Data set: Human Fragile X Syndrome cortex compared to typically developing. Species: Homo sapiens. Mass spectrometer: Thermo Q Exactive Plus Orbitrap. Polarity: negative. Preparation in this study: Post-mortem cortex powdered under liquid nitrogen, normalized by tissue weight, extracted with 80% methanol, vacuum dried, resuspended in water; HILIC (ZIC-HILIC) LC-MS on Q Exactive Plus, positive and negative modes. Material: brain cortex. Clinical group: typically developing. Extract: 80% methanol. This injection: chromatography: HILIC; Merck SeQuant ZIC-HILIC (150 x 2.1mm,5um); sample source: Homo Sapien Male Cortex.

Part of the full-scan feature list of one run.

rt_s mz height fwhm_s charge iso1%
608 360.011 1.4e5 11 - -
608 576.091 1.1e5 17 - -
608 71.012 8.6e4 14 - -
608 438.985 7.0e4 11 1 37
608 318.102 6.8e4 13 - -
608 235.991 5.0e4 14 - -
608 120.011 4.7e4 16 - -
608 289.116 4.5e4 14 - -
608 349.054 3.8e4 17 - -
608 228.010 3.4e4 13 - -
608 551.200 2.9e4 14 - -
609 283.030 3.5e5 11 - -
609 360.123 8.4e4 11 - -
609 221.012 6.8e4 16 - -
609 276.084 3.4e4 19 - -
609 398.132 3.0e4 17 - -
610 145.061 3.3e5 13 - -
610 215.032 1.0e5 10 - -
610 124.006 9.6e4 7 - -
610 175.024 9.2e4 6 - -
610 282.034 9.1e4 11 - -
610 179.048 6.9e4 9 - -
610 286.070 6.1e4 19 - -
610 114.018 5.9e4 6 - -
610 444.091 3.8e4 16 - -
610 166.974 3.2e4 13 - -
610 346.126 7.2e4 14 - -
610 272.089 4.3e4 23 - -
610 306.091 3.6e4 20 - -
611 121.028 3.1e5 50 - -
611 207.014 2.1e5 24 - -
611 241.083 8.1e4 23 - -
611 104.034 5.6e4 19 - -
611 406.183 4.9e4 16 - -
611 203.103 4.8e4 14 - -
611 118.050 4.2e4 9 - -
611 75.771 4.2e4 24 - -
611 217.029 3.6e4 7 - -
611 320.997 3.4e4 17 - -
611 166.065 3.1e4 54 - -
611 226.035 1.3e5 25 1 13
611 429.163 3.5e4 13 - -
613 136.032 9.5e4 22 - -
613 262.963 8.1e4 16 - -
613 182.045 6.7e4 23 - -
613 536.069 6.5e4 17 - -
613 155.045 6.5e4 35 - -
613 234.062 3.7e4 9 - -
613 306.113 1.3e5 16 - -
614 304.062 7.6e4 23 - -
614 528.181 4.5e4 19 1 27
614 117.055 4.5e4 154 - -
614 201.113 3.1e4 33 - -
614 144.110 2.9e4 46 - -
614 363.055 9.6e4 18 1 22
614 285.057 6.1e4 23 - -
614 665.215 3.0e4 30 - -
615 182.996 1.1e5 39 - -
615 82.040 4.1e4 29 - -
615 164.115 3.8e4 17 - -
615 186.114 3.5e4 32 - -
616 523.058 5.2e4 20 - -
617 443.017 2.7e5 26 - -
617 303.102 1.1e5 24 - -
617 303.098 9.8e4 23 - -
617 393.081 3.6e4 11 - -
617 285.086 5.3e4 22 - -
618 107.035 3.3e5 6 - -
618 132.056 1.6e5 6 - -
618 145.050 1.3e5 6 - -
618 83.024 9.4e4 7 - -
618 120.056 8.8e4 6 - -
618 171.066 8.7e4 10 - -
618 91.029 8.6e4 6 - -
618 157.051 8.5e4 6 - -
618 163.061 6.7e4 7 - -
618 123.055 4.6e4 7 - -
618 97.039 4.1e4 7 - -
618 93.008 3.7e4 6 - -
619 444.019 4.1e4 28 - -
619 350.103 3.9e4 22 - -
619 643.291 3.9e4 22 - -
620 461.028 1.1e5 27 - -
620 130.032 9.6e4 17 - -
620 151.037 8.7e4 16 - -
620 425.007 4.0e4 27 - -
620 200.056 3.6e4 20 - -
620 122.032 3.3e4 178 - -
620 427.075 2.3e5 22 1 16
620 325.065 1.5e5 17 1 14
620 345.040 3.0e4 26 - -
621 563.114 3.3e5 16 1 22
621 607.175 3.3e5 14 1 29
621 489.077 3.1e5 16 - -
621 630.279 3.8e4 14 - -
621 447.063 1.3e5 18 - -
621 423.043 5.9e4 18 - -
621 569.239 4.2e4 19 1 37
623 241.059 5.9e4 18 - -
623 89.020 4.7e4 25 - -
623 601.245 4.2e4 17 1 40
623 220.146 3.9e4 10 - -
623 535.085 3.6e4 19 2 44
623 545.041 3.0e4 13 - -
623 481.001 5.7e4 19 - -
623 381.061 3.7e4 20 - -
623 482.996 3.3e4 19 - -
624 490.080 5.6e4 13 1 29
624 615.260 1.0e5 17 1 32
624 629.276 9.9e4 19 - -
626 545.103 1.1e5 13 1 19
626 302.011 5.3e4 23 - -
626 286.070 3.9e4 5 - -
627 332.021 5.4e4 19 - -
627 368.059 3.4e4 19 - -
627 100.039 3.3e4 35 - -
628 226.942 9.6e4 32 - -
630 206.038 7.3e4 33 - -
630 393.109 3.8e4 17 1 17
631 125.023 1.3e5 19 - -
631 375.116 5.1e4 38 - -
631 131.070 3.6e4 51 - -
631 140.071 3.1e4 146 - -
633 114.055 2.0e5 39 - -
633 260.078 6.9e4 15 - -
633 139.006 3.3e4 39 - -
633 250.039 3.3e4 16 - -
634 290.071 1.2e5 14 - -
634 201.135 8.9e4 19 - -
634 80.964 7.2e4 28 - -
634 242.067 4.3e4 13 - -
634 216.916 4.2e4 38 - -
634 104.034 3.7e4 44 - -
635 238.898 3.6e4 37 - -
636 209.030 8.4e4 25 - -
636 202.943 5.1e4 63 - -
636 152.926 4.1e4 39 - -
636 492.955 3.2e4 13 - -
637 332.110 7.9e4 23 - -
637 261.027 7.5e4 16 - -
637 196.928 4.5e4 41 - -
637 194.905 3.1e4 51 - -
637 294.029 3.5e4 19 - -
639 190.035 3.9e4 19 - -
640 414.977 9.4e4 13 1 14
640 378.981 8.9e4 25 - -
640 132.056 8.3e4 13 - -
640 362.121 5.6e4 26 - -
642 337.000 2.8e5 15 - -
642 318.094 1.1e5 22 1 13
642 519.053 8.3e4 12 1 14
642 318.989 6.4e4 16 - -
642 338.067 3.9e4 13 - -
642 280.992 3.7e4 13 - -
642 125.096 3.4e4 73 - -
642 281.005 1.1e5 16 1 10
642 304.079 3.6e4 29 - -
642 302.987 3.1e4 15 - -
643 121.028 2.9e5 36 - -
643 118.950 6.4e4 57 - -
643 353.005 4.2e4 17 - -
643 194.939 3.6e4 31 - -
646 126.904 8.0e4 4 - -
646 218.012 7.9e4 16 - -
646 348.105 6.8e4 26 - -
646 220.899 4.1e4 22 - -
646 124.006 3.6e4 15 - -
646 313.004 3.2e4 29 - -
647 166.974 1.8e5 22 - -
647 91.021 1.3e5 215 - -
647 305.069 8.2e4 16 2 32
647 187.024 5.7e4 25 - -
647 120.011 5.0e4 25 - -
647 633.128 4.6e4 15 - -
649 115.003 1.5e5 28 - -
649 113.034 1.2e5 9 - -
649 232.925 9.6e4 31 - -
649 148.043 3.9e4 72 - -
649 198.923 3.7e4 32 - -
649 322.930 4.0e4 19 - -
650 74.992 1.5e5 51 - -
650 168.980 1.5e5 19 - -
650 246.062 8.7e4 15 - -
650 244.952 6.8e4 18 - -
650 228.051 5.5e4 16 - -
650 208.934 4.7e4 29 - -
650 230.997 3.8e4 19 - -
650 133.991 3.7e4 54 - -
650 143.034 3.5e4 38 - -
652 155.946 3.2e4 26 - -
653 199.969 8.7e4 19 - -
653 174.954 3.9e4 36 - -
653 113.060 3.0e4 182 - -
653 82.040 2.9e4 13 - -
655 588.076 1.1e5 19 - -
655 80.964 6.7e4 26 - -
656 111.008 2.0e5 10 - -
656 113.034 1.6e5 13 - -
656 275.018 9.3e4 20 - -
656 224.916 4.0e4 27 - -
